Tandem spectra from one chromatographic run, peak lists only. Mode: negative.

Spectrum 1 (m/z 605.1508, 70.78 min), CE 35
mz	Intensity
269.1529	86
270.1102	75
312.1478	6
443.7165	5
473.2059	11
474.2496	43
546.2355	43
564.1132	100

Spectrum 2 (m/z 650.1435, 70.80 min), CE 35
mz	Intensity
257.0971	21
258.1101	3
274.9891	100
276.1760	11
309.1934	4
373.2739	17
374.3440	5
605.8143	4
606.4178	8

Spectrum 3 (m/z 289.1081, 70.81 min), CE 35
mz	Intensity
189.0389	4
199.1620	5
201.1796	50
217.1203	51
227.1242	19
245.0831	72
271.1854	100

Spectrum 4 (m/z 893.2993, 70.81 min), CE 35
mz	Intensity
489.0988	11
697.2915	42
698.9568	21
715.2271	7
717.2203	31
747.0807	13
751.1880	26
845.2824	45
857.3380	9
875.1320	100

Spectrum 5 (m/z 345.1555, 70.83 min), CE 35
mz	Intensity
160.9407	60
183.1051	100
225.0882	10
257.2097	10
281.0305	48
285.1074	17
301.0473	39
303.2668	9
325.2548	9
327.2851	58

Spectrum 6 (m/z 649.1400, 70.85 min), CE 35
mz	Intensity
257.1575	28
274.3219	10
275.0334	100
276.1517	18
309.0665	6
373.3386	17
374.3282	14
604.4474	11
606.2075	74
632.0935	5

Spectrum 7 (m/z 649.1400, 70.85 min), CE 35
mz	Intensity
256.9695	28
275.0740	83
276.0248	40
373.3220	14
374.3844	21
571.4726	13
604.1697	10
605.1866	24
606.0511	13
607.1826	100

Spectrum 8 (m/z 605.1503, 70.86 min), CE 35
mz	Intensity
269.1014	76
270.0981	67
271.0475	58
445.2171	12
473.5127	7
475.1466	39
546.3830	11
547.1997	53
564.6699	46
565.3718	100

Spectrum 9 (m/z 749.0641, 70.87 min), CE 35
mz	Intensity
495.4080	12
539.0159	10
573.3370	16
605.2266	17
662.9710	16
665.8749	9
703.1920	100
704.0577	9
712.9542	17
733.6489	13

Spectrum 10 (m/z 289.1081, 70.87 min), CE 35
mz	Intensity
189.1454	7
201.1798	47
217.2036	54
227.1698	16
245.1153	78
271.1750	100

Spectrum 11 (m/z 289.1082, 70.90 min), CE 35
mz	Intensity
189.1940	10
199.1612	8
201.0992	65
217.1971	60
227.1793	18
245.1528	82
271.1574	100

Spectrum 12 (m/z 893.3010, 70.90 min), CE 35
mz	Intensity
651.4328	7
697.1243	80
699.2510	12
717.1591	55
747.2855	8
751.3843	36
836.4966	21
845.1613	100
856.9830	8
875.2333	86

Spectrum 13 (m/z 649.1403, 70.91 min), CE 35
mz	Intensity
257.2291	17
275.0434	100
276.2495	15
571.5486	14
598.8019	14
604.4424	19
607.1492	76
614.7472	18
618.0677	13
633.0030	21

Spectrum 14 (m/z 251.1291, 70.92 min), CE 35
mz	Intensity
111.9241	81
112.9745	100
155.1101	6
165.1083	6
179.0296	8
189.0707	8
193.0798	25
207.1549	25
223.0453	5
233.0869	37

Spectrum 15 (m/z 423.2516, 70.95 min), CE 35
mz	Intensity
255.1996	100

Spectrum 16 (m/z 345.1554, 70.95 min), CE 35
mz	Intensity
113.0462	13
159.0236	9
161.0197	51
183.0760	100
281.0836	24
283.1238	14
286.9656	9
301.2242	37
326.3355	14
327.3004	49

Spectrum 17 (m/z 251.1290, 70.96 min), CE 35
mz	Intensity
98.9025	5
111.8972	93
113.0228	100
124.9794	5
193.0792	16
194.0415	4
207.2292	23
209.2102	7
222.9639	7
233.0869	33

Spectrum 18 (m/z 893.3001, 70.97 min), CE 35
mz	Intensity
537.0782	17
695.9467	22
697.2728	80
717.2796	53
747.0802	23
833.0818	28
845.3317	87
846.7632	46
857.3223	22
875.0502	100

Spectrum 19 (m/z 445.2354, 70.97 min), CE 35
mz	Intensity
277.2976	100
380.9751	7
401.2019	3
427.2333	4

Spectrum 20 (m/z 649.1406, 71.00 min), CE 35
mz	Intensity
257.1151	5
275.1786	23
602.4411	3
605.0889	100

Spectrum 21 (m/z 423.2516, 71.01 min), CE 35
mz	Intensity
255.2686	100

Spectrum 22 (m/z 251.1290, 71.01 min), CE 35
mz	Intensity
111.9393	91
112.9759	100
137.0316	8
179.1549	15
189.2399	8
193.1560	20
205.0083	7
207.0149	27
233.1780	43
236.2647	5

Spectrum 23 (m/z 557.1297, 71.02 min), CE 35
mz	Intensity
257.2960	3
470.9029	11
496.4568	4
513.0587	100
521.2289	4
538.1501	4

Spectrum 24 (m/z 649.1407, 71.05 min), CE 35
mz	Intensity
256.9546	4
274.9589	9
605.2796	100
630.6830	3
631.4632	7

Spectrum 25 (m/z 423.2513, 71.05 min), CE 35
mz	Intensity
255.2388	100

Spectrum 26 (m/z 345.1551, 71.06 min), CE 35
mz	Intensity
100.9207	8
161.0376	64
183.1484	100
281.1886	28
283.2931	9
301.1797	32
309.2725	14
311.0956	8
326.6723	11
327.3982	48

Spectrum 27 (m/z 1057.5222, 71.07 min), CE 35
mz	Intensity
341.2760	8
563.1896	38
749.2007	7
781.3702	17
839.6439	12
927.4294	100
1005.0194	8
1013.6184	13
1039.1423	87
1039.8375	61

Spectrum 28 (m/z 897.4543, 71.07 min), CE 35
mz	Intensity
297.0946	18
533.1802	20
646.9934	7
665.3975	12
762.0744	6
765.7043	13
809.4456	100
835.4764	8
853.1633	9
879.4200	13

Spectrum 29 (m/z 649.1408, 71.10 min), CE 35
mz	Intensity
275.3142	7
604.4597	8
605.2426	100
631.5582	3

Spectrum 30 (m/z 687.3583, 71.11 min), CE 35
mz	Intensity
313.2217	35
332.8956	29
342.8826	35
353.1049	29
521.2199	30
599.4127	29
623.3107	75
643.1208	100
644.5681	80
669.0294	55

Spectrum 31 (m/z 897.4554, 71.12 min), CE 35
mz	Intensity
323.2711	6
533.4635	9
665.2383	9
699.2231	5
765.3474	19
809.3633	100
819.3554	4
835.4020	7
852.9153	4
853.5494	7

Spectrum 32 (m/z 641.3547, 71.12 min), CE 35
mz	Intensity
211.0632	5
387.3897	7
556.8209	3
594.7767	6
597.0994	12
623.3316	100

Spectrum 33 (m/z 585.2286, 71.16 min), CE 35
mz	Intensity
497.2948	35
541.1827	100
567.2140	3

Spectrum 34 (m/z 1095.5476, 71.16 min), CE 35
mz	Intensity
309.2666	7
327.2404	17
707.2340	14
725.4634	13
839.0731	10
963.5598	28
989.4042	51
1007.4817	100
1051.2644	40
1077.3323	83

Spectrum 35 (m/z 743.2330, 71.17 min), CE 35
mz	Intensity
255.1713	11
277.3382	13
279.2848	17
505.3968	6
507.2579	100
549.1006	38

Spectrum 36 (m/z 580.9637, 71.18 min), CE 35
mz	Intensity
281.0483	42
331.0769	100
431.0990	38
488.1927	29
490.9446	25
506.3239	40
537.0903	39
541.9326	22
543.8405	45
563.4670	42

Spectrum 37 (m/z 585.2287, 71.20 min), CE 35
mz	Intensity
497.2723	37
541.2065	100

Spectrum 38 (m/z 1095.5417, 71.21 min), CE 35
mz	Intensity
327.3204	8
707.3508	17
725.2482	5
963.4106	30
989.3923	56
1007.4015	100
1030.8262	5
1033.4882	17
1051.5325	52
1077.4758	90

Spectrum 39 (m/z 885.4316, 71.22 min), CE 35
mz	Intensity
461.1860	58
649.7383	100
749.1343	18
777.7225	53
823.2471	33
825.4816	18
838.3386	74
841.6968	64
857.4958	31
867.0647	51

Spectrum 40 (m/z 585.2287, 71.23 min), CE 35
mz	Intensity
361.2212	4
497.5024	18
498.3079	38
541.1699	23
542.2978	100
567.8546	3

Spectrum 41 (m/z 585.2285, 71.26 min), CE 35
mz	Intensity
496.2613	4
497.3277	43
540.4116	9
541.2742	100

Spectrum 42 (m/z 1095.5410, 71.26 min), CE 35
mz	Intensity
309.1635	7
707.2692	21
839.4834	8
963.2845	18
989.5079	68
1007.3876	100
1033.3596	14
1051.2903	40
1051.9517	6
1077.5247	95

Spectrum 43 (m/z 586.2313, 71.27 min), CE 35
mz	Intensity
497.3021	7
498.3948	34
541.3956	30
542.2996	100

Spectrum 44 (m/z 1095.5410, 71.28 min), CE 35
mz	Intensity
327.0989	7
708.5259	11
964.4075	30
989.3774	11
990.3466	43
1007.3320	19
1008.4336	100
1034.5255	14
1052.3472	32
1078.4636	78

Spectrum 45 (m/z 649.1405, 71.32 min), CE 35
mz	Intensity
345.4086	16
566.6039	18
591.3625	28
603.9647	17
605.0762	32
606.2197	39
607.3284	100
609.1763	18
631.0958	12
633.1362	54

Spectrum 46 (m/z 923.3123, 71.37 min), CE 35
mz	Intensity
567.3547	20
711.3309	9
727.1693	47
729.4168	11
747.2653	37
781.0899	10
875.1796	39
887.2661	6
905.0696	100
905.7469	8

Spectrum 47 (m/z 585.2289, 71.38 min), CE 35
mz	Intensity
497.1844	9
498.3530	43
541.2527	50
542.2143	100
576.9722	4

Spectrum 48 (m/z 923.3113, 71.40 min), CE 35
mz	Intensity
549.2700	6
551.1271	7
567.2094	9
727.1126	29
729.2409	10
747.0920	28
781.1376	16
875.3102	32
887.2980	5
905.2240	100

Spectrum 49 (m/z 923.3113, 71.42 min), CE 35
mz	Intensity
726.9539	11
728.2801	27
730.2084	10
747.2841	10
748.2762	40
782.2954	9
876.2424	49
888.0980	10
906.1759	100
906.8196	7

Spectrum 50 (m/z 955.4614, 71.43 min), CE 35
mz	Intensity
327.2719	4
545.2574	5
563.2632	13
805.5549	7
823.4567	62
849.3115	5
867.3415	52
893.3389	10
911.4910	100
937.3015	16

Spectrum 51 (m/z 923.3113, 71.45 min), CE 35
mz	Intensity
519.2342	12
567.1097	13
726.6027	8
727.3394	38
729.2869	14
747.2574	49
781.2615	23
875.2396	44
887.3191	7
905.1699	100

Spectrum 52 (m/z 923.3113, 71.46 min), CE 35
mz	Intensity
568.1659	8
727.3281	16
728.3007	26
729.1082	5
730.2876	15
747.1882	7
748.2225	36
782.1947	15
876.2138	55
906.1736	100

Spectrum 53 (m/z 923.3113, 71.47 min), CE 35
mz	Intensity
567.0963	9
682.2415	7
699.1302	12
729.2354	22
731.2026	17
748.3491	25
749.2479	23
783.0537	8
877.3170	40
907.1309	100

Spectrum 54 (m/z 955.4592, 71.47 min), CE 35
mz	Intensity
353.2765	4
563.3787	13
589.4277	6
599.1375	5
651.2246	5
823.5226	62
867.4341	50
893.0030	5
911.4493	100
937.4119	21

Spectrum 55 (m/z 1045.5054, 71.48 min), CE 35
mz	Intensity
309.2120	85
679.3071	15
714.4108	29
981.0945	88
985.5918	17
1009.1937	31
1017.8547	30
1025.5072	16
1027.2488	100
1028.0580	27

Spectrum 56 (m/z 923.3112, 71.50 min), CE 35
mz	Intensity
549.2214	7
727.2195	8
728.1459	33
730.2862	12
747.2032	13
748.2851	34
782.3007	17
876.1381	58
905.5545	6
906.1925	100

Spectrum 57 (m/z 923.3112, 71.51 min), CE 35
mz	Intensity
727.3837	9
728.6732	23
729.4659	16
731.2643	19
748.1787	22
749.2477	16
783.2372	12
877.1862	33
889.2170	11
907.2123	100

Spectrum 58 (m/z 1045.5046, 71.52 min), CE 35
mz	Intensity
309.1878	82
781.3583	60
955.3275	21
961.1226	39
976.5796	61
977.3604	62
980.8770	41
985.2902	30
1000.9143	55
1027.2554	100

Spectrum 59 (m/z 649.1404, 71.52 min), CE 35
mz	Intensity
368.2391	6
438.2114	6
561.4272	4
594.5388	5
604.4931	13
606.3267	100
618.3289	4
627.7851	5
631.0809	13
636.2497	6

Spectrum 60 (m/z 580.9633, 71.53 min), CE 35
mz	Intensity
281.0043	100
331.0855	36
356.0609	16
380.9731	48
400.9957	17
487.1786	24
518.2650	21
523.5435	18
542.1291	24
562.1078	41

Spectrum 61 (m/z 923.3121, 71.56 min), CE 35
mz	Intensity
727.2308	7
728.2161	27
729.2740	54
731.2385	10
748.2881	16
749.2293	38
783.0281	23
876.6622	25
877.4370	33
907.1259	100

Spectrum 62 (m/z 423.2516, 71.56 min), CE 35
mz	Intensity
255.2495	100

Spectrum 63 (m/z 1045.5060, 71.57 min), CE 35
mz	Intensity
309.0778	100
467.1378	45
715.4088	10
719.3873	12
737.5953	17
961.5273	10
977.0310	29
980.8319	30
998.9897	22
1027.3967	43

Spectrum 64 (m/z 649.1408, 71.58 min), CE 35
mz	Intensity
340.1132	6
514.3801	7
527.2651	8
546.1952	7
571.7657	7
587.3535	10
604.3267	21
605.4405	23
606.1928	100
631.3657	7

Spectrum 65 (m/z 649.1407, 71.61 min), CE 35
mz	Intensity
560.9120	3
589.1505	3
605.2023	100

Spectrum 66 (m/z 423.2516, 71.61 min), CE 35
mz	Intensity
255.2365	100

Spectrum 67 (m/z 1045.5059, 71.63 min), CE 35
mz	Intensity
309.1294	68
310.1309	17
959.2345	9
960.9285	8
962.2478	19
978.0604	10
980.8079	7
983.8851	8
1015.1359	11
1028.4806	100

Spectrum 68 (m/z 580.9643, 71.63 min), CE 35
mz	Intensity
281.0798	96
319.2244	37
330.9486	74
369.3625	33
380.9631	100
432.1449	42
506.7384	52
519.4510	36
536.9915	47
563.3117	36

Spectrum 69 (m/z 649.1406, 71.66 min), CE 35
mz	Intensity
483.0508	4
589.5002	3
605.2316	100
627.2267	3
631.1728	6
646.3423	4

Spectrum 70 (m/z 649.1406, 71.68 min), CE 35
mz	Intensity
387.2578	5
497.8206	7
547.2032	5
549.5825	9
554.5180	7
587.4885	9
588.4399	5
604.3716	26
606.0437	100
618.4703	8

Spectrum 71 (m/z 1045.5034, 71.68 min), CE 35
mz	Intensity
309.2076	100
715.6772	35
756.6709	29
842.4067	27
959.9755	27
984.2688	39
986.3889	28
999.3014	46
1002.2847	30
1028.3292	71

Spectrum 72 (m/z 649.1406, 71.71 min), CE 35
mz	Intensity
603.1694	5
605.1227	100
607.0814	4
631.6613	3

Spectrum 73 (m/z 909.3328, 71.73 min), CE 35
mz	Intensity
699.3619	8
712.2355	14
713.3542	52
715.4357	8
727.3631	9
733.2643	14
767.2003	24
861.3206	100
873.1334	8
891.3306	88

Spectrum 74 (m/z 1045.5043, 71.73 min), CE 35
mz	Intensity
309.1559	94
310.1523	41
715.6249	20
722.6677	16
764.0601	15
822.5168	15
931.1885	36
978.4581	20
1001.6906	17
1028.3289	100

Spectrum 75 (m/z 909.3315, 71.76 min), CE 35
mz	Intensity
699.3183	6
712.3994	13
713.2239	59
715.4107	9
727.4319	13
733.2244	14
767.2836	29
861.3557	100
873.2469	11
891.3228	96

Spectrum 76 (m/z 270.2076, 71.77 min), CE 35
mz	Intensity
209.1270	100
226.2015	5
252.2213	6
253.2358	53

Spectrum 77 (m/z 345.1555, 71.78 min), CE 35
mz	Intensity
112.9991	9
158.8829	7
160.8591	33
183.1202	100
242.9528	6
281.1213	10
301.1832	28
309.1244	11
326.1743	10
327.2137	51

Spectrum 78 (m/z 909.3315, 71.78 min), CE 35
mz	Intensity
700.6120	10
713.2343	21
714.2716	34
727.2207	12
728.3280	27
767.4828	11
768.3920	30
862.4705	100
874.2457	13
892.3083	94

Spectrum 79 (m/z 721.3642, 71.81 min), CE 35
mz	Intensity
255.2130	11
390.0377	4
397.1813	14
415.0787	4
602.6811	5
611.0986	4
674.4732	5
675.1540	100
684.4949	5
703.5161	6

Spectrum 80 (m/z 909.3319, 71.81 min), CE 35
mz	Intensity
711.4363	8
712.3152	19
713.2769	74
727.2861	34
733.1722	16
767.1849	42
784.9615	6
861.3455	99
873.2533	17
891.3438	100

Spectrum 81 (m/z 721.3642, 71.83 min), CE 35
mz	Intensity
255.2670	7
391.3391	10
397.1892	20
398.1475	8
415.2932	4
613.1428	4
629.4769	6
675.1008	9
676.0800	100
704.9930	5

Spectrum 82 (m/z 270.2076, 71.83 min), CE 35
mz	Intensity
209.2014	100
226.1947	8
252.1672	7
253.1144	59

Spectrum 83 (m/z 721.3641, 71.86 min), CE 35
mz	Intensity
397.1562	21
675.1272	100

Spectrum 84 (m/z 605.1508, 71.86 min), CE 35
mz	Intensity
269.0593	100
443.0988	5
455.2003	4
473.1499	31
545.2397	37
563.1655	80

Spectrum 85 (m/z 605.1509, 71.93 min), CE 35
mz	Intensity
269.0759	100
311.0089	5
443.2182	7
455.1177	3
473.1397	30
545.1420	32
563.2501	67

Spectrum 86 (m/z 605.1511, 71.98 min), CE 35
mz	Intensity
269.0753	100
311.1780	4
443.2286	4
473.2358	29
545.2313	34
563.1644	66

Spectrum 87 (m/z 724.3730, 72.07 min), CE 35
mz	Intensity
280.2528	8
464.2583	6
538.5226	8
547.9113	7
649.9995	7
676.2169	11
678.1439	100
703.7719	13
705.1902	7
706.5394	5

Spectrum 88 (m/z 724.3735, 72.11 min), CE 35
mz	Intensity
286.0684	9
301.9459	10
399.1214	12
400.3326	10
464.0491	26
662.4431	16
676.1024	8
678.2028	100
703.5934	19
706.6356	9

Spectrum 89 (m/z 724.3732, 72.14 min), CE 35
mz	Intensity
399.0547	15
446.5093	13
463.9977	17
498.9965	8
588.3021	7
676.1356	19
678.1683	100
679.8517	14
703.7316	11
706.2502	10

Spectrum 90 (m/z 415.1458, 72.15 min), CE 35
mz	Intensity
125.0351	14
143.0278	18
160.9914	20
179.0380	37
234.9835	41
253.2409	100
263.0516	17
287.0792	19
305.1102	41
397.2572	44

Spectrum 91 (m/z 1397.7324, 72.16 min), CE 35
mz	Intensity
1255.3840	100
1335.0137	91

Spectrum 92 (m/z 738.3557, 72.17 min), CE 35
mz	Intensity
401.2836	27
402.2265	100
443.4425	5
459.1437	3
588.2064	4
605.7201	8
612.0694	4
678.4313	10
696.3596	23
720.8047	11

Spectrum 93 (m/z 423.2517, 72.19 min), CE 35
mz	Intensity
255.2205	100

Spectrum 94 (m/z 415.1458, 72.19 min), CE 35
mz	Intensity
143.0752	28
161.0200	43
179.0249	38
235.1022	58
253.1405	90
287.1250	20
305.1125	35
371.2504	25
397.0867	100
399.4865	20

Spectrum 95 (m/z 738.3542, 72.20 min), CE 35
mz	Intensity
401.1769	54
402.2327	100
444.3286	8
574.2811	8
606.2824	20
653.4981	11
678.3079	14
695.3445	6
696.3865	35
720.4246	5

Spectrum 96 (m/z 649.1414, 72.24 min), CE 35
mz	Intensity
589.4288	3
602.3442	4
605.1479	100
613.0524	3

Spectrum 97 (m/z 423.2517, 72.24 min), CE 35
mz	Intensity
255.2663	100

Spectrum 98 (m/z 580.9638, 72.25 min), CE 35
mz	Intensity
221.8339	15
269.1248	48
281.2267	45
319.0442	20
331.0066	83
381.0557	100
533.7449	28
535.1138	19
537.2753	27
562.2874	15

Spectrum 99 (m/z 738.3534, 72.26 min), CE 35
mz	Intensity
401.1661	68
402.3044	100
555.0989	8
576.5265	8
605.8857	11
678.2132	32
691.4676	7
695.4581	7
696.3608	21
720.6261	6

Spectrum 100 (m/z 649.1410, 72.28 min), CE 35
mz	Intensity
313.3414	4
563.1624	4
589.2545	5
605.1403	100

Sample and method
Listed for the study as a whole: Petroselinum crispum, blank sample
Mass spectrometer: LTQ-FT (Thermo Fisher Scientific)
This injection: tissue: shoot; treatment: greenhouse grown, 15N labeled; cultivar: Paramount; organism: Petroselinum crispum
Dataset: LC-MS analysis of parsley
Accession: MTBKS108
